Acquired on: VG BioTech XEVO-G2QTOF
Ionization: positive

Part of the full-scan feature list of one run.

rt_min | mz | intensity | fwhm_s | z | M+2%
2.27 | 250.192 | 5.8e2 | 1 | - | -
2.27 | 530.191 | 5.4e2 | 3 | - | -
2.27 | 121.065 | 8.6e2 | 3 | - | -
2.28 | 138.091 | 6.1e2 | 3 | - | -
2.29 | 289.097 | 6.6e2 | 1 | - | -
2.29 | 158.071 | 1.5e3 | 3 | - | -
2.29 | 145.050 | 5.4e2 | 2 | - | -
2.29 | 182.118 | 9.0e2 | 2 | - | -
2.30 | 167.070 | 1.6e3 | 2 | - | -
2.30 | 359.134 | 6.3e2 | 1 | - | -
2.31 | 135.068 | 1.7e3 | 3 | - | -
2.31 | 199.090 | 6.8e2 | 2 | - | -
2.31 | 250.192 | 1.1e3 | 3 | - | -
2.31 | 359.129 | 6.6e2 | 2 | 1 | -
2.31 | 341.119 | 5.6e2 | 1 | 1 | -
2.31 | 422.202 | 1.6e3 | 4 | - | -
2.31 | 412.045 | 1.0e3 | 2 | 1 | -
2.31 | 394.172 | 8.0e2 | 1 | - | -
2.31 | 304.139 | 5.9e2 | 1 | - | -
2.32 | 376.136 | 1.3e3 | 3 | - | -
2.32 | 183.065 | 1.1e3 | 6 | - | -
2.32 | 166.060 | 6.0e2 | 2 | - | -
2.32 | 806.203 | 5.6e2 | 1 | - | -
2.32 | 199.087 | 8.5e2 | 2 | - | -
2.33 | 221.083 | 5.7e2 | 1 | - | -
2.33 | 359.135 | 5.6e2 | 2 | - | -
2.33 | 367.149 | 5.6e2 | 1 | - | -
2.34 | 256.154 | 8.1e2 | 1 | - | -
2.34 | 394.175 | 8.1e2 | 1 | - | -
2.34 | 210.110 | 6.8e2 | 1 | - | -
2.35 | 210.112 | 7.5e2 | 3 | - | -
2.35 | 394.164 | 6.3e2 | 1 | - | -
2.35 | 337.141 | 1.1e3 | 3 | - | -
2.35 | 164.070 | 9.2e2 | 3 | - | -
2.36 | 227.103 | 8.5e2 | 3 | - | -
2.37 | 356.153 | 1.1e3 | 3 | - | -
2.37 | 384.115 | 6.9e2 | 1 | - | -
2.39 | 158.117 | 1.9e3 | 2 | - | -
2.39 | 113.059 | 6.3e2 | 1 | - | -
2.40 | 320.172 | 1.4e3 | 1 | - | -
2.40 | 169.049 | 1.0e3 | 3 | - | -
2.40 | 533.208 | 5.8e2 | 1 | - | -
2.41 | 158.118 | 1.1e3 | 3 | - | -
2.41 | 183.065 | 5.8e2 | 1 | - | -
2.41 | 370.000 | 1.3e3 | 2 | 1 | -
2.41 | 320.171 | 7.4e2 | 4 | - | -
2.41 | 256.152 | 6.5e2 | 2 | - | -
2.42 | 306.156 | 6.7e2 | 2 | - | -
2.42 | 197.086 | 6.9e2 | 1 | - | -
2.42 | 256.157 | 5.9e2 | 1 | - | -
2.43 | 197.081 | 7.3e2 | 1 | - | -
2.43 | 402.199 | 8.5e2 | 1 | - | -
2.43 | 138.055 | 9.5e2 | 2 | - | -
2.43 | 517.136 | 8.6e2 | 1 | 1 | -
2.44 | 660.166 | 5.6e2 | 2 | - | -
2.44 | 482.198 | 5.7e2 | 0 | - | -
2.44 | 164.071 | 1.1e3 | 3 | 1 | -
2.44 | 517.148 | 6.9e2 | 1 | - | -
2.45 | 356.161 | 9.6e2 | 2 | - | -
2.45 | 402.215 | 7.3e2 | 1 | - | -
2.46 | 177.055 | 6.9e2 | 3 | - | -
2.46 | 356.147 | 6.3e2 | 1 | - | -
2.46 | 660.173 | 7.9e2 | 3 | - | -
2.46 | 197.081 | 5.9e2 | 3 | - | -
2.46 | 372.230 | 6.5e2 | 1 | - | -
2.47 | 372.219 | 7.3e2 | 1 | - | -
2.47 | 365.119 | 8.0e2 | 1 | - | -
2.48 | 691.191 | 7.4e2 | 2 | - | -
2.48 | 709.204 | 6.8e2 | 2 | - | -
2.48 | 517.136 | 1.9e3 | 2 | - | -
2.48 | 163.039 | 1.2e3 | 4 | - | -
2.49 | 515.120 | 1.1e3 | 5 | - | -
2.49 | 355.105 | 1.6e3 | 2 | - | -
2.50 | 660.165 | 5.8e2 | 1 | 1 | -
2.50 | 705.177 | 5.4e2 | 3 | - | -
2.50 | 676.252 | 7.2e2 | 2 | - | -
2.50 | 789.215 | 7.0e2 | 2 | - | -
2.50 | 337.089 | 5.8e2 | 1 | - | -
2.50 | 171.100 | 5.5e2 | 1 | - | -
2.51 | 517.120 | 5.9e2 | 1 | - | -
2.52 | 158.118 | 9.8e2 | 3 | - | -
2.54 | 240.160 | 1.5e3 | 2 | 1 | -
2.54 | 402.214 | 1.3e3 | 3 | 1 | -
2.54 | 154.086 | 6.3e2 | 2 | - | -
2.54 | 691.184 | 5.7e2 | 2 | - | -
2.55 | 517.140 | 8.2e2 | 1 | - | -
2.55 | 691.196 | 6.1e2 | 3 | - | -
2.55 | 130.967 | 6.8e2 | 8 | - | -
2.56 | 517.134 | 8.5e2 | 3 | - | -
2.56 | 209.153 | 7.3e2 | 2 | - | -
2.57 | 335.112 | 1.7e3 | 3 | - | -
2.57 | 691.190 | 8.6e2 | 1 | - | -
2.57 | 418.245 | 1.6e3 | 2 | - | -
2.57 | 281.101 | 9.2e2 | 1 | - | -
2.57 | 342.213 | 1.9e3 | 3 | - | -
2.57 | 135.102 | 9.9e2 | 3 | - | -
2.58 | 235.146 | 5.6e2 | 2 | - | -
2.58 | 135.101 | 8.3e2 | 2 | - | -
2.59 | 113.059 | 6.8e2 | 3 | - | -
2.60 | 306.155 | 5.9e2 | 4 | - | -
2.60 | 691.179 | 7.7e2 | 1 | - | -
2.60 | 355.103 | 1.2e3 | 1 | - | -
2.61 | 705.173 | 5.5e2 | 2 | - | -
2.63 | 151.112 | 7.7e2 | 3 | - | -
2.63 | 517.134 | 1.1e3 | 3 | - | -
2.63 | 691.185 | 9.4e2 | 1 | - | -
2.64 | 224.128 | 1.3e3 | 3 | - | -
2.64 | 515.128 | 1.1e3 | 3 | - | -
2.64 | 691.196 | 8.4e2 | 4 | - | -
2.64 | 707.180 | 7.4e2 | 4 | - | -
2.65 | 137.060 | 6.3e2 | 5 | - | -
2.65 | 517.140 | 1.0e3 | 1 | - | -
2.65 | 660.258 | 8.7e2 | 2 | 1 | -
2.66 | 179.034 | 1.9e3 | 3 | 1 | -
2.66 | 393.062 | 9.2e2 | 1 | - | -
2.66 | 660.248 | 8.8e2 | 2 | - | -
2.67 | 193.134 | 1.5e3 | 2 | - | -
2.67 | 515.116 | 9.9e2 | 1 | - | -
2.67 | 165.045 | 1.0e3 | 1 | - | -
2.67 | 206.044 | 5.5e2 | 1 | - | -
2.67 | 133.028 | 7.2e2 | 3 | - | -
2.68 | 495.236 | 1.8e3 | 2 | - | -
2.68 | 390.182 | 7.4e2 | 2 | - | -
2.68 | 125.058 | 5.9e2 | 1 | - | -
2.68 | 763.113 | 6.5e2 | 1 | 1 | -
2.68 | 356.111 | 1.5e3 | 2 | - | -
2.68 | 1116.195 | 6.9e2 | 4 | 1 | -
2.68 | 517.126 | 5.6e2 | 1 | - | -
2.68 | 357.109 | 6.9e2 | 2 | - | -
2.68 | 158.961 | 5.9e2 | 1 | - | -
2.69 | 393.058 | 1.5e3 | 4 | - | -
2.69 | 184.068 | 9.8e2 | 2 | - | -
2.69 | 145.029 | 9.1e2 | 1 | - | -
2.69 | 1117.211 | 9.2e2 | 2 | 1 | -
2.69 | 337.092 | 8.3e2 | 1 | - | -
2.69 | 354.095 | 6.2e2 | 1 | - | -
2.69 | 325.092 | 1.2e3 | 4 | 1 | -
2.69 | 165.041 | 9.6e2 | 1 | - | -
2.69 | 125.061 | 5.7e2 | 1 | - | -
2.69 | 266.167 | 1.2e3 | 1 | 1 | -
2.69 | 515.124 | 8.4e2 | 1 | - | -
2.69 | 1116.223 | 6.3e2 | 1 | - | -
2.70 | 248.127 | 5.6e2 | 3 | - | -
2.70 | 145.027 | 9.9e2 | 2 | - | -
2.70 | 353.087 | 1.9e3 | 5 | - | -
2.71 | 165.048 | 1.5e3 | 1 | - | -
2.71 | 288.017 | 5.7e2 | 2 | - | -
2.71 | 448.194 | 1.4e3 | 1 | - | -
2.72 | 354.098 | 5.5e2 | 1 | - | -
2.72 | 448.202 | 7.5e2 | 1 | - | -
2.72 | 165.053 | 5.9e2 | 1 | - | -
2.73 | 382.207 | 7.0e2 | 2 | - | -
2.73 | 354.091 | 5.4e2 | 1 | - | -
2.73 | 448.194 | 1.2e3 | 1 | - | -
2.73 | 692.186 | 6.3e2 | 2 | - | -
2.73 | 339.150 | 8.3e2 | 1 | - | -
2.73 | 447.114 | 7.1e2 | 1 | - | -
2.74 | 321.145 | 8.7e2 | 2 | - | -
2.74 | 375.107 | 6.1e2 | 1 | - | -
2.74 | 158.961 | 9.4e2 | 2 | - | -
2.74 | 132.045 | 7.5e2 | 2 | - | -
2.74 | 375.102 | 7.1e2 | 2 | - | -
2.74 | 517.138 | 1.1e3 | 2 | - | -
2.74 | 113.060 | 1.0e3 | 1 | - | -
2.75 | 515.123 | 9.7e2 | 1 | - | -
2.75 | 325.097 | 6.0e2 | 1 | - | -
2.75 | 660.176 | 5.8e2 | 1 | - | -
2.75 | 517.131 | 1.1e3 | 1 | 1 | -
2.75 | 273.060 | 6.3e2 | 3 | - | -
2.76 | 692.180 | 7.5e2 | 2 | - | -
2.76 | 166.086 | 5.6e2 | 3 | - | -
2.76 | 181.049 | 5.8e2 | 2 | - | -
2.76 | 692.195 | 8.1e2 | 3 | - | -
2.76 | 707.192 | 7.1e2 | 1 | - | -
2.76 | 710.204 | 7.9e2 | 3 | - | -
2.77 | 196.097 | 7.0e2 | 2 | - | -
2.77 | 132.043 | 6.4e2 | 1 | - | -
2.77 | 709.208 | 1.6e3 | 2 | - | -
2.78 | 95.086 | 5.6e2 | 3 | - | -
2.79 | 213.076 | 1.1e3 | 2 | 1 | -
2.79 | 413.139 | 9.3e2 | 1 | - | -
2.79 | 189.073 | 8.2e2 | 2 | - | -
2.80 | 196.059 | 5.5e2 | 2 | - | -
2.80 | 413.145 | 1.4e3 | 1 | - | -
2.80 | 162.055 | 7.3e2 | 2 | - | -
2.80 | 146.060 | 6.8e2 | 3 | - | -
2.80 | 110.020 | 5.7e2 | 1 | - | -
2.81 | 281.101 | 1.4e3 | 3 | - | -
2.81 | 181.086 | 8.0e2 | 5 | - | -
2.81 | 281.098 | 1.6e3 | 1 | 1 | -
2.82 | 413.142 | 1.5e3 | 1 | - | -
2.82 | 189.076 | 5.7e2 | 1 | - | -
2.82 | 121.064 | 7.3e2 | 3 | - | -
2.83 | 206.045 | 1.2e3 | 4 | - | -
2.83 | 341.082 | 6.2e2 | 1 | - | -
2.83 | 705.174 | 5.8e2 | 1 | - | -
2.84 | 705.163 | 6.0e2 | 3 | - | -
2.84 | 447.114 | 1.1e3 | 4 | - | -
2.84 | 295.059 | 8.2e2 | 3 | - | -
2.84 | 179.034 | 1.9e3 | 3 | 1 | -
2.85 | 707.183 | 1.4e3 | 6 | - | -
2.85 | 341.089 | 8.9e2 | 1 | - | -
2.85 | 710.203 | 1.7e3 | 3 | 1 | -
2.85 | 515.120 | 1.7e3 | 3 | - | -
2.85 | 517.138 | 8.3e2 | 2 | - | -
2.85 | 137.059 | 8.9e2 | 3 | - | -
2.86 | 487.131 | 5.9e2 | 1 | - | -
2.86 | 708.184 | 5.5e2 | 2 | - | -
2.86 | 514.192 | 7.9e2 | 1 | - | -
2.87 | 295.066 | 5.7e2 | 1 | - | -
2.88 | 177.054 | 1.2e3 | 3 | - | -
2.88 | 710.200 | 1.3e3 | 2 | - | -
2.88 | 693.200 | 8.9e2 | 5 | - | -
2.89 | 242.139 | 1.1e3 | 3 | - | -
2.89 | 517.133 | 7.0e2 | 3 | - | -
2.89 | 320.153 | 5.9e2 | 3 | 1 | -
2.89 | 295.057 | 7.0e2 | 1 | - | -
2.90 | 447.110 | 7.2e2 | 1 | - | -
2.90 | 447.121 | 8.8e2 | 2 | - | -
2.90 | 487.124 | 5.9e2 | 1 | - | -
2.90 | 584.239 | 5.7e2 | 3 | - | -
2.90 | 295.062 | 5.4e2 | 1 | 1 | -
2.91 | 447.114 | 6.0e2 | 1 | - | -
2.92 | 628.162 | 1.3e3 | 1 | 1 | -
2.93 | 466.134 | 1.4e3 | 2 | 1 | -
2.93 | 137.060 | 7.2e2 | 3 | - | -
2.93 | 319.147 | 1.4e3 | 1 | - | -
2.93 | 466.115 | 1.0e3 | 1 | - | -
2.93 | 691.166 | 5.4e2 | 1 | - | -
2.93 | 611.162 | 1.6e3 | 2 | - | -
2.93 | 776.225 | 1.5e3 | 2 | - | -
2.94 | 514.194 | 1.0e3 | 2 | - | -
2.94 | 628.155 | 1.1e3 | 2 | 1 | -
2.95 | 301.035 | 5.6e2 | 1 | - | -
2.96 | 709.195 | 1.1e3 | 1 | - | -
2.96 | 223.134 | 7.8e2 | 3 | 1 | 28
2.97 | 205.123 | 1.0e3 | 3 | - | -
2.97 | 628.173 | 6.4e2 | 2 | - | -
2.97 | 692.186 | 6.8e2 | 2 | - | -
2.98 | 387.198 | 6.2e2 | 1 | - | -
2.98 | 515.112 | 6.0e2 | 2 | - | -
2.99 | 265.156 | 6.4e2 | 2 | - | -
2.99 | 709.208 | 1.2e3 | 1 | - | -
2.99 | 165.090 | 7.3e2 | 3 | - | -
2.99 | 139.039 | 6.4e2 | 3 | - | -
2.99 | 387.203 | 9.4e2 | 1 | - | -
2.99 | 709.197 | 1.2e3 | 1 | - | -
2.99 | 517.133 | 7.3e2 | 2 | - | -
2.99 | 130.966 | 5.6e2 | 6 | - | -
3.00 | 158.961 | 1.2e3 | 6 | - | -
3.00 | 181.576 | 1.8e3 | 2 | - | -
3.00 | 362.144 | 7.9e2 | 2 | 1 | -
3.00 | 387.199 | 9.8e2 | 2 | - | -
3.01 | 130.159 | 7.7e2 | 3 | - | -
3.01 | 151.075 | 1.4e3 | 3 | - | -
3.01 | 225.149 | 1.1e3 | 2 | - | -
3.01 | 362.149 | 6.9e2 | 1 | - | -
3.02 | 709.206 | 1.0e3 | 1 | - | -
3.02 | 493.219 | 6.6e2 | 3 | - | -
3.02 | 707.195 | 5.5e2 | 1 | - | -
3.03 | 596.174 | 7.2e2 | 1 | - | -
3.03 | 709.200 | 6.8e2 | 3 | - | -
3.03 | 613.169 | 5.6e2 | 3 | - | -
3.03 | 773.207 | 7.9e2 | 1 | - | -
3.03 | 450.112 | 1.6e3 | 3 | - | -
3.03 | 339.107 | 1.2e3 | 2 | - | -
3.03 | 443.227 | 8.7e2 | 3 | - | -
3.03 | 287.053 | 6.4e2 | 2 | - | -
3.04 | 197.082 | 1.1e3 | 3 | 1 | -
3.04 | 301.039 | 7.9e2 | 4 | - | -
3.04 | 156.101 | 7.7e2 | 1 | - | -
3.04 | 612.167 | 1.6e3 | 3 | - | -
3.04 | 318.155 | 1.6e3 | 1 | - | -
3.04 | 612.148 | 7.6e2 | 1 | - | -
3.05 | 148.047 | 1.2e3 | 3 | - | -
3.05 | 498.195 | 6.7e2 | 1 | - | -
3.05 | 153.127 | 5.4e2 | 4 | - | -
3.07 | 499.204 | 6.8e2 | 2 | - | -
3.07 | 165.053 | 1.6e3 | 3 | - | -
3.07 | 209.154 | 1.3e3 | 6 | - | -
3.07 | 560.110 | 6.8e2 | 0 | - | -
3.07 | 353.197 | 1.8e3 | 2 | 1 | -
3.07 | 173.132 | 1.6e3 | 3 | - | -
3.07 | 400.161 | 1.3e3 | 1 | 1 | -
3.07 | 406.209 | 6.9e2 | 1 | - | -
3.07 | 119.085 | 6.9e2 | 3 | - | -
3.08 | 133.101 | 6.3e2 | 2 | - | -
3.08 | 357.109 | 1.3e3 | 3 | - | -
3.08 | 498.201 | 1.2e3 | 4 | - | -
3.08 | 181.050 | 1.1e3 | 3 | - | -
3.08 | 301.044 | 5.9e2 | 1 | - | -
3.08 | 400.163 | 1.4e3 | 3 | - | -
3.08 | 182.090 | 8.9e2 | 2 | - | -
3.09 | 179.036 | 7.5e2 | 1 | - | -
3.09 | 191.053 | 6.3e2 | 1 | - | -
3.09 | 601.089 | 7.1e2 | 2 | - | -
3.09 | 1116.204 | 6.7e2 | 2 | - | -
3.09 | 337.093 | 1.1e3 | 3 | - | -
3.09 | 145.028 | 8.2e2 | 4 | - | -
3.10 | 182.087 | 6.2e2 | 1 | - | -
3.11 | 354.092 | 9.0e2 | 1 | - | -
3.11 | 179.033 | 7.0e2 | 3 | - | -
3.11 | 225.147 | 7.2e2 | 1 | - | -
3.12 | 709.202 | 8.2e2 | 2 | - | -
3.12 | 165.044 | 5.6e2 | 1 | - | -
3.13 | 219.149 | 1.7e3 | 3 | - | -
3.13 | 586.253 | 8.7e2 | 4 | - | -
3.13 | 165.055 | 9.9e2 | 2 | - | -
3.13 | 426.234 | 9.7e2 | 2 | - | -
3.15 | 426.226 | 5.4e2 | 1 | - | -
3.16 | 398.205 | 5.7e2 | 4 | - | -
3.16 | 165.053 | 7.1e2 | 2 | - | -
3.17 | 474.259 | 6.6e2 | 1 | - | -
3.18 | 655.262 | 1.7e3 | 2 | - | -
3.18 | 227.166 | 1.0e3 | 2 | - | -
3.18 | 199.133 | 6.6e2 | 1 | - | -
3.18 | 636.252 | 9.6e2 | 3 | - | -
3.18 | 362.124 | 7.7e2 | 3 | 1 | -
3.18 | 612.178 | 6.7e2 | 1 | - | -
3.18 | 402.185 | 5.5e2 | 1 | 2 | -
3.18 | 787.224 | 1.8e3 | 1 | - | -
3.19 | 209.155 | 9.3e2 | 1 | - | -
3.19 | 656.261 | 6.0e2 | 2 | - | -
3.19 | 449.094 | 5.5e2 | 1 | - | -
3.20 | 355.099 | 1.0e3 | 2 | - | -
3.20 | 209.152 | 8.5e2 | 4 | - | -
3.20 | 443.223 | 6.9e2 | 2 | 1 | -
3.20 | 759.217 | 1.4e3 | 1 | - | -
3.21 | 440.144 | 6.8e2 | 1 | 1 | -
3.21 | 145.028 | 1.6e3 | 3 | - | -
3.21 | 495.220 | 1.4e3 | 3 | - | -
3.21 | 788.234 | 1.2e3 | 3 | - | -
3.21 | 640.281 | 7.2e2 | 2 | - | -
3.22 | 407.075 | 1.8e3 | 2 | - | -
3.22 | 654.245 | 8.6e2 | 1 | - | -
3.22 | 642.288 | 7.4e2 | 2 | 1 | -
3.22 | 355.096 | 5.4e2 | 1 | - | -
3.23 | 368.111 | 1.1e3 | 4 | - | -
3.23 | 222.077 | 8.0e2 | 2 | - | -
3.23 | 495.722 | 7.5e2 | 3 | - | -
3.23 | 606.282 | 6.5e2 | 1 | - | -
3.24 | 370.125 | 8.7e2 | 1 | - | -
3.24 | 97.026 | 6.1e2 | 0 | - | -
3.25 | 309.097 | 8.6e2 | 1 | - | -
3.25 | 1026.441 | 1.8e3 | 1 | - | -
3.25 | 457.078 | 9.8e2 | 2 | - | -
3.25 | 606.276 | 1.2e3 | 2 | 1 | -
3.25 | 370.117 | 5.7e2 | 1 | - | -
3.25 | 757.230 | 1.7e3 | 1 | - | -
3.25 | 626.294 | 8.0e2 | 1 | - | -
3.25 | 422.139 | 5.8e2 | 1 | - | -
3.25 | 449.213 | 5.6e2 | 1 | - | -
3.25 | 425.145 | 9.3e2 | 1 | - | -
3.25 | 217.073 | 5.9e2 | 1 | - | -
3.25 | 632.189 | 5.9e2 | 1 | - | -
3.25 | 309.093 | 5.9e2 | 3 | - | -
3.26 | 425.140 | 9.3e2 | 2 | - | -
3.26 | 174.077 | 7.5e2 | 3 | - | -
3.26 | 758.232 | 7.4e2 | 1 | - | -
3.26 | 1027.469 | 7.3e2 | 1 | - | -
3.26 | 631.711 | 5.8e2 | 1 | - | -
3.26 | 631.201 | 1.4e3 | 2 | - | -
3.26 | 307.011 | 5.6e2 | 2 | - | -
3.26 | 247.082 | 1.1e3 | 2 | 1 | -
3.26 | 229.070 | 9.4e2 | 3 | 1 | -
3.26 | 832.788 | 5.8e2 | 1 | - | -
3.26 | 442.120 | 1.9e3 | 3 | - | -
3.26 | 1026.451 | 1.7e3 | 1 | 1 | -
3.26 | 631.196 | 1.4e3 | 3 | 2 | -
3.26 | 205.086 | 8.6e2 | 3 | - | -
3.26 | 422.200 | 7.2e2 | 1 | - | -
3.26 | 404.166 | 6.8e2 | 2 | - | -
3.26 | 296.107 | 1.3e3 | 1 | - | -
3.26 | 858.227 | 1.2e3 | 3 | - | -
3.26 | 832.266 | 9.2e2 | 1 | - | -
3.26 | 85.028 | 9.2e2 | 3 | - | -
3.26 | 833.275 | 8.0e2 | 1 | - | -
3.26 | 1033.855 | 7.0e2 | 1 | - | -
3.26 | 253.108 | 6.4e2 | 1 | - | -
3.26 | 391.127 | 6.4e2 | 1 | - | -
3.26 | 355.102 | 6.2e2 | 1 | - | -
3.26 | 422.194 | 5.9e2 | 3 | - | -
3.27 | 145.050 | 1.7e3 | 3 | - | -
3.27 | 697.260 | 1.7e3 | 2 | 1 | -
3.27 | 133.050 | 1.5e3 | 3 | - | -
3.27 | 589.200 | 1.5e3 | 2 | 1 | -
3.27 | 174.074 | 7.6e2 | 1 | - | -
3.27 | 565.217 | 7.5e2 | 2 | - | -
3.27 | 91.054 | 6.4e2 | 3 | - | -
3.27 | 667.238 | 5.5e2 | 1 | 1 | -
3.27 | 97.029 | 1.8e3 | 3 | - | -
3.27 | 535.200 | 1.7e3 | 2 | - | -
3.27 | 1026.413 | 8.3e2 | 1 | 1 | -
3.27 | 832.293 | 6.4e2 | 1 | - | -
3.27 | 163.059 | 1.6e3 | 3 | - | -
3.27 | 241.072 | 1.5e3 | 3 | - | -
3.27 | 757.210 | 9.1e2 | 1 | - | -
3.27 | 446.205 | 6.8e2 | 3 | - | -
3.27 | 253.103 | 5.8e2 | 1 | - | -
3.27 | 615.228 | 5.4e2 | 1 | 2 | -
